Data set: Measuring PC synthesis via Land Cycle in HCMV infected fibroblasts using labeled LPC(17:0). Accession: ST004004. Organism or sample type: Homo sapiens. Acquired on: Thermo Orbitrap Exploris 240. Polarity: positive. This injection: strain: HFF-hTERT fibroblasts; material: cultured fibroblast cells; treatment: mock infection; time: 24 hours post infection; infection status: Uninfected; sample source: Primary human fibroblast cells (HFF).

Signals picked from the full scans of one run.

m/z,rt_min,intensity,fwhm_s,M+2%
414.2630,26.74,8.4e4,5,-
440.3581,26.74,7.6e4,14,-
542.4262,26.75,1.7e5,17,-
498.4000,26.75,1.5e5,13,-
586.4524,26.75,1.4e5,13,-
454.3739,26.75,1.2e5,11,-
425.2144,26.75,9.1e4,18,-
396.3321,26.75,8.7e4,9,-
702.4001,26.75,8.2e4,12,-
600.4680,26.75,8.1e4,12,-
952.5783,26.75,7.3e4,9,-
574.3164,26.75,7.2e4,15,-
864.5256,26.75,6.6e4,11,-
762.4576,26.75,6.4e4,6,-
908.5522,26.75,6.4e4,12,-
403.2327,26.77,1.2e5,14,-
497.2790,26.79,1.1e5,11,-
556.4417,26.79,9.5e4,13,-
658.5101,26.80,1.0e5,14,-
512.4157,26.80,9.4e4,11,-
475.2971,26.81,1.6e5,11,-
371.1013,26.81,8.0e4,28,-
410.3477,26.81,7.1e4,18,-
492.3235,26.82,8.2e4,10,-
468.3893,26.82,6.8e4,14,-
519.2610,26.82,6.3e4,9,-
614.4839,26.83,1.5e5,11,-
358.3680,26.84,1.8e5,16,-
500.3944,26.85,2.8e5,13,-
570.4575,26.85,1.7e5,17,-
482.4051,26.85,1.4e5,14,-
526.4312,26.86,2.0e5,15,-
628.4991,26.90,1.0e5,13,-
442.2282,26.90,8.6e4,85,-
438.3790,26.91,1.3e5,16,-
251.0468,26.92,9.0e4,17,-
584.4730,26.94,1.1e5,12,-
394.3528,26.94,6.5e4,12,-
622.5153,26.96,9.3e4,8,-
540.4468,26.98,1.3e5,13,-
496.4207,26.98,1.1e5,13,-
568.3632,26.99,9.7e4,55,-
452.3945,27.00,8.8e4,14,-
353.2663,27.01,2.0e5,15,-
628.1946,27.01,6.8e4,6,-
593.4423,27.01,6.5e4,6,-
278.2454,27.03,3.2e5,18,-
520.3631,27.05,8.0e4,63,-
282.2792,27.07,1.1e5,13,-
437.2728,27.07,9.6e4,86,-
427.1726,27.07,9.3e4,73,-
331.2844,27.07,6.6e4,12,-
420.3448,27.08,1.1e5,14,-
313.2737,27.08,1.0e5,15,-
398.3630,27.09,4.4e5,15,-
380.3524,27.09,9.5e4,12,-
377.2153,27.17,9.0e4,88,-
702.2137,27.18,1.0e5,4,48
483.3467,27.22,1.0e5,11,-
397.3313,27.22,9.6e4,45,-
306.2768,27.23,2.6e5,15,-
341.3051,27.26,1.7e5,11,-
381.2977,27.28,3.3e5,11,-
359.3156,27.28,1.3e5,11,-
286.3014,27.28,1.2e5,14,-
310.3105,27.29,7.2e4,10,-
376.2119,27.30,3.6e5,89,-
404.2068,27.30,1.3e5,86,-
776.2326,27.37,9.2e4,4,45
394.2225,27.41,3.8e5,91,-
336.3262,27.41,6.3e4,8,-
698.2550,27.42,1.8e5,23,-
626.2344,27.42,7.8e4,57,-
489.2247,27.43,1.8e5,86,-
422.2174,27.43,7.9e4,86,-
688.1998,27.43,7.3e4,60,-
261.1485,27.45,9.3e4,11,-
464.3734,27.46,2.7e5,11,-
472.4361,27.46,1.0e5,13,-
409.1621,27.46,8.2e4,20,-
372.3189,27.47,8.3e4,11,-
425.3625,27.47,6.2e4,8,-
399.1779,27.48,4.8e5,77,-
441.2248,27.48,3.1e5,85,-
450.3578,27.49,5.7e5,13,-
312.3261,27.49,1.7e5,10,-
474.3788,27.49,6.4e4,9,-
279.1590,27.50,5.4e5,13,-
436.2694,27.50,3.3e5,87,-
435.3217,27.50,1.6e5,11,-
558.4727,27.50,1.4e5,33,-
429.2401,27.50,1.1e5,11,-
642.5667,27.50,1.0e5,8,-
490.3891,27.50,7.4e4,14,-
425.1742,27.50,7.2e4,47,-
803.5430,27.51,2.1e5,10,-
469.2196,27.51,6.6e4,32,-
400.1813,27.53,1.3e5,65,-
371.3156,27.54,3.3e5,11,-
395.2260,27.57,9.9e4,83,-
439.4622,27.60,2.7e5,8,-
489.3131,27.60,2.1e5,8,-
360.3237,27.61,3.6e5,8,-
321.3152,27.61,1.3e5,6,-
614.5355,27.61,9.9e4,33,-
381.1674,27.64,1.7e5,90,-
490.3162,27.64,1.0e5,8,-
530.4415,27.64,9.6e4,49,-
366.3731,27.73,2.4e5,9,-
419.3157,27.74,6.7e5,13,-
441.2976,27.75,3.1e5,14,-
520.4361,27.78,4.3e5,12,7
586.5043,27.78,2.9e5,11,8
420.3191,27.78,2.0e5,13,-
506.4204,27.78,1.2e5,14,-
502.4104,27.80,3.9e5,11,5
369.3000,27.82,1.5e5,21,-
341.2687,27.83,1.1e5,12,-
507.3657,27.84,1.6e5,11,-
